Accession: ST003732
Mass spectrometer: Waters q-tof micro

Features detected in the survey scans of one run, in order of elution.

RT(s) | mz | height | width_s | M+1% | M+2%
97 | 221.175 | 8.1e3 | 3 | - | -
97 | 266.152 | 2.8e3 | 3 | - | -
97 | 109.101 | 2.6e3 | 3 | - | -
97 | 191.144 | 2.4e3 | 3 | - | -
97 | 227.187 | 1.4e3 | 2 | - | -
97 | 266.172 | 7.2e3 | 3 | 19 | -
97 | 173.133 | 6.0e3 | 3 | 22 | -
97 | 226.181 | 3.7e3 | 2 | 23 | -
97 | 362.303 | 3.6e3 | 4 | 32 | -
97 | 209.154 | 3.2e3 | 3 | 21 | -
97 | 406.294 | 3.2e3 | 4 | - | -
97 | 210.185 | 3.1e3 | 3 | - | -
97 | 149.133 | 2.5e3 | 3 | - | -
97 | 422.267 | 2.3e3 | 3 | - | -
97 | 198.185 | 1.9e3 | 3 | - | -
97 | 181.160 | 1.7e3 | 3 | - | -
97 | 119.086 | 1.5e3 | 3 | - | -
97 | 444.379 | 1.5e3 | 2 | - | -
97 | 151.148 | 1.4e3 | 2 | - | -
97 | 193.159 | 9.0e3 | 3 | - | -
97 | 163.149 | 3.6e3 | 3 | 11 | -
97 | 95.086 | 2.3e3 | 3 | - | -
97 | 244.191 | 2.3e3 | 3 | 14 | -
97 | 133.102 | 2.2e3 | 2 | - | -
97 | 147.117 | 2.0e3 | 3 | - | -
97 | 209.177 | 1.6e3 | 2 | - | -
97 | 208.170 | 1.3e3 | 3 | - | -
98 | 282.280 | 6.8e3 | 3 | 19 | -
98 | 251.182 | 2.0e3 | 3 | - | -
98 | 496.420 | 1.7e3 | 3 | 40 | -
98 | 220.167 | 1.5e3 | 3 | - | -
98 | 107.085 | 1.4e3 | 3 | - | -
98 | 563.412 | 1.4e3 | 2 | - | -
98 | 211.169 | 3.5e3 | 3 | - | -
98 | 222.181 | 2.3e3 | 4 | - | -
98 | 283.280 | 1.5e3 | 4 | - | -
98 | 426.283 | 1.3e3 | 3 | 26 | -
98 | 482.325 | 2.5e3 | 3 | - | -
99 | 369.385 | 3.3e3 | 3 | 22 | -
100 | 265.253 | 1.5e3 | 5 | - | -
100 | 482.322 | 1.5e3 | 2 | - | -
102 | 391.343 | 1.9e3 | 2 | - | -
102 | 430.363 | 1.6e3 | 3 | - | -
103 | 226.180 | 2.2e3 | 3 | - | -
103 | 222.182 | 2.2e3 | 4 | - | -
103 | 220.167 | 1.7e3 | 2 | - | -
103 | 266.151 | 2.9e3 | 5 | - | -
103 | 173.133 | 2.5e3 | 3 | - | -
103 | 191.145 | 1.6e3 | 3 | - | -
103 | 147.117 | 1.3e3 | 4 | - | -
103 | 250.178 | 9.8e3 | 4 | 15 | 2
103 | 431.385 | 8.9e3 | 3 | 24 | 5
103 | 408.309 | 8.4e3 | 3 | 22 | -
103 | 508.377 | 6.7e3 | 4 | 31 | -
103 | 362.304 | 3.0e3 | 4 | 36 | -
103 | 211.170 | 3.0e3 | 3 | - | -
103 | 119.086 | 1.4e3 | 3 | - | -
103 | 193.159 | 7.6e3 | 3 | 13 | -
103 | 163.149 | 6.7e3 | 3 | - | -
103 | 181.159 | 5.8e3 | 3 | 10 | -
103 | 266.173 | 5.5e3 | 3 | 19 | -
103 | 244.191 | 3.5e3 | 3 | 17 | -
103 | 198.186 | 3.0e3 | 3 | - | -
103 | 95.086 | 1.9e3 | 3 | - | -
103 | 133.102 | 1.7e3 | 4 | - | -
103 | 210.185 | 1.4e3 | 3 | - | -
103 | 444.377 | 1.3e3 | 3 | - | -
104 | 175.149 | 9.7e3 | 3 | 19 | -
104 | 237.149 | 6.6e3 | 5 | 14 | 25
104 | 227.165 | 2.3e3 | 3 | - | -
104 | 793.631 | 1.9e3 | 3 | - | -
104 | 109.101 | 1.9e3 | 4 | - | -
104 | 221.175 | 7.5e3 | 3 | - | -
104 | 425.284 | 2.1e3 | 5 | - | -
108 | 510.392 | 3.8e3 | 3 | 38 | -
108 | 104.108 | 2.0e3 | 3 | - | -
109 | 540.397 | 1.6e3 | 3 | - | -
109 | 358.366 | 1.5e3 | 3 | - | -
110 | 466.330 | 1.5e3 | 3 | 22 | -
111 | 384.385 | 3.7e3 | 3 | 23 | -
112 | 384.381 | 2.3e3 | 2 | - | -
114 | 591.451 | 3.2e3 | 4 | 35 | 10
114 | 301.212 | 4.1e3 | 2 | - | -
114 | 338.342 | 2.8e3 | 11 | - | -
117 | 379.320 | 1.3e3 | 2 | 28 | -
121 | 338.339 | 1.9e3 | 2 | - | -
121 | 401.341 | 2.8e3 | 3 | - | -
122 | 971.560 | 2.0e3 | 3 | - | -
123 | 972.576 | 1.4e3 | 2 | - | -
124 | 464.383 | 1.5e3 | 1 | - | -
125 | 284.294 | 1.4e3 | 4 | - | -
126 | 401.341 | 3.6e3 | 3 | 41 | -
127 | 293.286 | 1.4e3 | 4 | - | -
132 | 336.326 | 2.4e3 | 2 | 30 | -
132 | 319.299 | 1.9e3 | 2 | - | -
133 | 803.543 | 9.9e3 | 2 | 54 | 16
133 | 279.159 | 6.1e3 | 3 | - | -
133 | 436.342 | 8.4e3 | 3 | 35 | -
133 | 1033.567 | 1.3e3 | 2 | 65 | -
134 | 621.310 | 7.8e3 | 3 | 36 | 8
134 | 659.265 | 3.5e3 | 3 | 32 | -
134 | 679.362 | 2.3e3 | 2 | 53 | -
135 | 666.366 | 2.9e3 | 3 | 54 | -
135 | 643.292 | 2.1e3 | 3 | - | -
135 | 401.341 | 9.8e3 | 3 | 33 | 3
135 | 536.407 | 2.4e3 | 4 | - | -
136 | 279.107 | 1.5e3 | 2 | - | -
136 | 409.271 | 4.3e3 | 3 | - | -
137 | 393.298 | 8.8e3 | 3 | - | -
137 | 129.055 | 2.7e3 | 3 | - | -
137 | 371.317 | 4.3e3 | 3 | - | -
137 | 394.296 | 1.9e3 | 3 | - | -
137 | 111.044 | 1.6e3 | 3 | - | -
138 | 1027.590 | 3.0e3 | 3 | 42 | -
140 | 746.546 | 1.6e3 | 3 | 28 | -
140 | 622.443 | 2.1e3 | 3 | 38 | -
140 | 822.562 | 1.6e3 | 3 | - | -
141 | 746.533 | 2.4e3 | 8 | 57 | -
141 | 338.341 | 3.0e3 | 13 | 28 | -
141 | 648.458 | 1.9e3 | 2 | - | -
143 | 298.312 | 2.3e3 | 3 | - | -
143 | 648.467 | 1.5e3 | 2 | 37 | -
144 | 494.360 | 2.9e3 | 3 | 24 | -
144 | 722.534 | 5.6e3 | 4 | 38 | 15
147 | 473.323 | 1.4e3 | 2 | - | -
147 | 939.596 | 2.2e3 | 2 | - | -
147 | 748.550 | 1.1e4 | 8 | 45 | -
147 | 934.643 | 4.4e3 | 3 | 67 | 18
148 | 957.575 | 4.3e3 | 4 | 32 | -
149 | 798.566 | 4.4e3 | 3 | 49 | 19
150 | 746.533 | 2.7e3 | 5 | - | -
150 | 368.426 | 7.2e3 | 3 | 34 | 5
151 | 747.539 | 1.4e3 | 6 | - | -
151 | 820.546 | 1.3e3 | 2 | - | -
151 | 329.246 | 2.7e3 | 2 | - | -
151 | 770.530 | 2.0e3 | 3 | - | -
151 | 772.549 | 1.9e3 | 4 | 38 | -
152 | 734.537 | 3.2e3 | 3 | - | -
152 | 312.326 | 1.3e3 | 2 | - | -
154 | 439.298 | 1.7e3 | 2 | - | -
154 | 401.342 | 4.7e3 | 6 | 37 | -
155 | 774.565 | 4.3e3 | 5 | 46 | 16
157 | 822.483 | 6.3e3 | 3 | 50 | 25
158 | 608.465 | 1.3e3 | 3 | - | -
159 | 748.548 | 5.2e3 | 4 | - | -
161 | 376.300 | 1.8e3 | 2 | 31 | -
162 | 736.552 | 3.5e3 | 4 | - | -
162 | 736.543 | 2.4e3 | 2 | - | -
162 | 383.399 | 1.7e3 | 3 | - | -
162 | 734.546 | 1.4e3 | 3 | - | -
162 | 746.533 | 1.4e3 | 5 | - | -
162 | 697.657 | 1.3e3 | 3 | - | -
162 | 304.307 | 2.5e3 | 3 | - | -
162 | 226.217 | 2.3e3 | 3 | - | -
162 | 312.328 | 3.2e3 | 2 | - | -
162 | 240.234 | 2.5e3 | 2 | - | -
162 | 254.248 | 2.1e3 | 3 | - | -
163 | 240.231 | 2.3e3 | 3 | - | -
163 | 149.133 | 1.3e3 | 2 | - | -
163 | 303.305 | 9.4e3 | 3 | - | -
163 | 268.263 | 2.4e3 | 3 | - | -
163 | 212.200 | 2.0e3 | 2 | - | -
163 | 184.169 | 1.5e3 | 3 | - | -
163 | 312.325 | 2.6e3 | 2 | - | -
163 | 198.186 | 1.6e3 | 3 | - | -
164 | 800.578 | 1.3e3 | 3 | - | -
165 | 762.564 | 4.4e3 | 4 | 44 | 15
169 | 321.313 | 1.5e3 | 3 | - | -
169 | 775.565 | 2.3e3 | 6 | - | -
169 | 776.576 | 2.7e3 | 6 | - | -
170 | 748.548 | 8.2e3 | 10 | 49 | -
170 | 762.583 | 1.6e3 | 2 | 46 | -
170 | 750.560 | 4.4e3 | 4 | 39 | -
171 | 798.563 | 1.5e3 | 7 | - | -
171 | 751.565 | 2.2e3 | 2 | - | -
172 | 647.512 | 2.5e3 | 2 | - | -
173 | 722.534 | 2.1e3 | 3 | 50 | 17
174 | 802.596 | 1.3e3 | 2 | - | -
176 | 673.526 | 4.0e3 | 3 | - | -
176 | 684.496 | 1.5e3 | 3 | 60 | -
178 | 622.480 | 1.9e3 | 3 | 24 | -
178 | 736.585 | 1.7e3 | 4 | - | -
178 | 746.533 | 2.3e3 | 3 | - | -
179 | 772.546 | 4.7e3 | 3 | 49 | -
179 | 788.518 | 1.5e3 | 2 | 63 | 15
179 | 753.524 | 1.4e3 | 2 | - | -
179 | 852.552 | 2.9e3 | 3 | 68 | 23
180 | 773.546 | 2.1e3 | 3 | - | -
180 | 566.452 | 1.8e3 | 2 | 31 | -
180 | 720.520 | 1.4e3 | 2 | - | -
181 | 727.508 | 1.7e3 | 5 | - | -
182 | 676.513 | 1.8e3 | 2 | - | -
182 | 800.577 | 1.9e3 | 5 | - | -
182 | 383.330 | 3.1e3 | 3 | - | -
182 | 802.536 | 1.6e3 | 1 | - | -
182 | 702.508 | 9.7e3 | 7 | 50 | 13
183 | 798.563 | 5.4e3 | 3 | 61 | -
183 | 736.551 | 1.9e3 | 3 | - | -
184 | 726.508 | 3.7e3 | 7 | - | -
184 | 800.567 | 1.6e3 | 2 | - | -
